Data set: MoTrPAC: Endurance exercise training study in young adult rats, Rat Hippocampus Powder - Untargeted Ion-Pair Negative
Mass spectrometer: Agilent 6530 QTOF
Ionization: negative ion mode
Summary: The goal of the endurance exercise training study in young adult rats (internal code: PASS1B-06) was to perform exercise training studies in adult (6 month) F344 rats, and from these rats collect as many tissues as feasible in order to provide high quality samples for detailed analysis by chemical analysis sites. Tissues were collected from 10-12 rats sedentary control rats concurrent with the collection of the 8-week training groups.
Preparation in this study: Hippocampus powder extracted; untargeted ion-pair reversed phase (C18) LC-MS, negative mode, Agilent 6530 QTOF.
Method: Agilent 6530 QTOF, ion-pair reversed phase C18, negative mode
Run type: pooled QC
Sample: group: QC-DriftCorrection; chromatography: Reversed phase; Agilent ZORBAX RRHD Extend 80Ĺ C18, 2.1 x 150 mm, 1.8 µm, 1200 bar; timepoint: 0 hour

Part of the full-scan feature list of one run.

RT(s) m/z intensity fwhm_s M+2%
585 930.478 9.5e2 21 -
585 369.277 6.6e2 5 -
586 1185.094 2.0e3 5 -
586 709.119 1.4e3 6 -
586 1146.069 1.0e3 5 -
586 137.038 9.5e2 5 -
586 827.046 9.5e2 6 -
586 927.502 7.8e2 8 -
587 196.924 7.4e2 9 -
588 507.141 2.1e3 6 -
588 1057.952 1.8e3 4 -
588 1079.936 1.7e3 4 -
588 59.015 9.6e2 23 -
589 777.413 2.7e3 7 -
589 780.388 2.2e3 7 -
589 605.108 2.1e3 5 -
589 981.980 1.8e3 4 -
589 1017.966 1.1e3 6 -
589 1009.992 9.3e2 9 -
589 670.047 8.6e2 4 -
589 815.356 7.8e2 5 -
590 904.018 2.6e3 4 -
590 1180.032 2.0e3 5 -
590 883.038 1.7e3 4 -
590 806.048 1.7e3 4 -
590 1107.141 1.2e3 9 -
591 1102.083 2.0e3 5 -
591 696.142 1.7e3 13 -
591 1104.049 1.4e3 6 -
591 1147.046 1.1e3 10 -
591 1045.138 1.0e3 4 -
591 1009.473 7.6e2 6 -
591 742.990 7.2e2 8 -
592 798.935 3.7e3 4 -
592 1048.079 2.1e3 5 -
592 1160.909 1.9e3 4 -
592 820.917 1.7e3 4 -
592 1169.096 1.0e3 4 -
592 781.390 9.9e2 6 -
593 1113.126 3.4e3 7 -
593 885.969 2.5e3 5 -
593 722.949 2.1e3 8 -
593 720.012 1.7e3 7 -
593 641.205 1.6e3 5 -
593 1010.135 1.6e3 4 -
593 436.956 1.2e3 5 -
593 1002.097 1.0e3 4 -
593 974.503 9.9e2 20 -
594 685.004 2.9e3 6 -
594 1046.981 2.4e3 7 -
594 912.075 2.4e3 7 -
594 740.393 2.0e3 6 -
594 345.010 1.8e3 6 -
594 1112.030 1.5e3 5 -
594 803.971 1.2e3 6 -
594 907.952 1.0e3 8 -
594 706.985 1.0e3 4 -
594 951.139 9.7e2 11 -
594 1081.993 8.0e2 5 -
594 1056.932 8.0e2 5 -
595 708.996 2.6e3 6 -
595 737.417 2.1e3 7 -
595 1134.016 2.1e3 6 -
595 523.991 1.7e3 10 -
595 681.071 1.5e3 6 -
595 1143.974 1.5e3 7 -
595 716.936 1.1e3 7 -
595 999.236 1.0e3 8 -
595 1021.082 9.4e2 7 -
595 951.018 7.8e2 6 -
595 973.002 6.9e2 8 -
596 511.000 2.9e3 10 -
596 368.999 2.5e3 5 -
596 1158.007 2.0e3 6 -
596 781.036 1.9e3 10 -
596 448.004 1.9e3 6 -
596 1136.026 1.6e3 5 -
596 905.960 1.5e3 7 -
596 773.082 1.5e3 9 -
596 807.044 1.5e3 11 -
596 868.071 1.4e3 6 -
596 1070.976 1.4e3 6 -
596 1161.927 1.1e3 6 -
596 908.968 1.0e3 8 -
596 1034.115 7.7e2 7 -
598 693.000 3.0e3 6 -
598 1088.003 2.9e3 5 -
598 1120.026 1.6e3 6 -
598 891.009 1.3e3 11 -
598 730.978 1.2e3 7 -
598 1171.960 1.1e3 6 -
598 869.048 1.1e3 9 -
598 1179.981 9.8e2 6 -
598 1038.172 9.6e2 12 -
598 810.979 8.7e2 10 -
598 978.932 7.9e2 6 -
598 1165.948 7.5e2 9 -
598 673.966 7.4e2 8 -
599 1175.038 3.4e3 5 -
599 1109.986 3.3e3 5 -
599 821.438 2.8e3 7 -
599 824.413 2.6e3 7 -
599 1197.016 2.6e3 4 -
599 818.009 2.2e3 7 -
599 1142.012 2.0e3 5 -
599 1131.964 1.4e3 4 -
599 682.956 1.3e3 6 -
599 831.962 1.2e3 8 -
599 697.182 1.2e3 6 -
599 980.929 1.0e3 8 -
599 1022.952 1.0e3 6 -
599 893.897 9.5e2 5 -
599 1102.019 8.5e2 6 -
599 791.970 7.2e2 6 -
600 769.989 3.0e3 6 -
600 918.995 1.3e3 7 -
600 530.010 9.6e2 10 -
600 1123.995 7.4e2 6 -
600 518.086 7.0e2 7 -
600 1091.975 6.6e2 4 -
601 662.013 2.2e3 5 -
601 1111.014 1.3e3 4 -
601 1005.976 8.2e2 5 -
601 552.999 7.1e2 5 -
602 674.083 1.9e3 10 -
602 532.980 8.4e2 13 -
603 683.214 8.6e2 9 -
604 662.156 2.9e3 7 -
604 683.997 9.0e2 6 -
604 485.101 7.4e2 7 -
605 784.418 3.0e3 6 14
605 781.442 2.5e3 7 20
605 1015.553 2.3e3 12 -
605 530.005 8.1e2 6 -
606 1018.529 3.1e3 11 18
606 916.214 1.5e3 7 -
606 609.129 6.7e2 10 -
607 865.463 3.6e3 5 -
607 971.526 8.4e2 20 -
607 938.191 7.4e2 6 -
608 1016.557 8.9e2 11 -
609 803.839 1.7e3 8 -
611 766.018 1.8e3 9 -
612 766.109 1.6e3 4 -
612 722.949 1.5e3 7 -
612 744.126 1.2e3 7 -
612 867.968 9.7e2 7 -
612 1084.924 7.7e2 4 -
613 678.984 3.5e3 5 -
613 828.443 2.4e3 6 -
613 825.471 2.2e3 6 -
613 338.988 1.4e3 8 -
613 955.970 8.3e2 3 -
613 686.049 7.5e2 7 -
614 762.168 1.9e3 6 -
614 612.149 1.1e3 18 -
614 404.133 8.8e2 5 -
615 909.491 2.6e3 6 -
615 726.172 1.5e3 7 -
615 1109.590 6.6e2 10 -
616 217.066 1.8e3 6 -
616 444.070 1.0e3 4 -
616 633.126 9.8e2 10 -
616 466.048 7.7e2 6 -
617 457.120 7.0e2 4 -
618 422.088 3.0e3 5 -
618 893.077 7.1e2 4 -
619 909.377 2.2e3 7 -
619 1071.218 1.6e3 9 -
619 1115.180 8.0e2 5 -
620 1093.199 1.5e3 5 -
621 872.471 2.6e3 5 -
621 869.495 1.1e3 6 -
621 705.151 1.0e3 5 -
621 890.288 1.0e3 7 -
622 572.218 2.4e3 5 -
622 956.490 2.0e3 5 -
622 683.165 2.0e3 6 34
622 802.062 8.6e2 5 -
623 665.063 1.8e3 8 -
623 643.080 1.7e3 9 -
623 717.086 1.6e3 4 -
623 953.517 1.1e3 6 -
623 876.309 1.1e3 5 -
623 774.075 1.1e3 11 -
623 388.062 8.8e2 6 -
623 985.175 8.7e2 8 -
623 820.321 8.2e2 7 -
623 1119.151 8.0e2 6 -
623 959.208 7.9e2 7 -
623 1031.220 7.0e2 4 -
623 937.218 6.8e2 6 -
624 650.146 3.5e3 8 -
624 593.158 3.3e3 4 -
624 289.067 2.8e3 4 -
624 1043.159 2.4e3 5 -
624 752.095 2.3e3 7 -
624 941.213 2.0e3 5 -
624 963.194 2.0e3 4 -
624 426.022 1.8e3 8 -
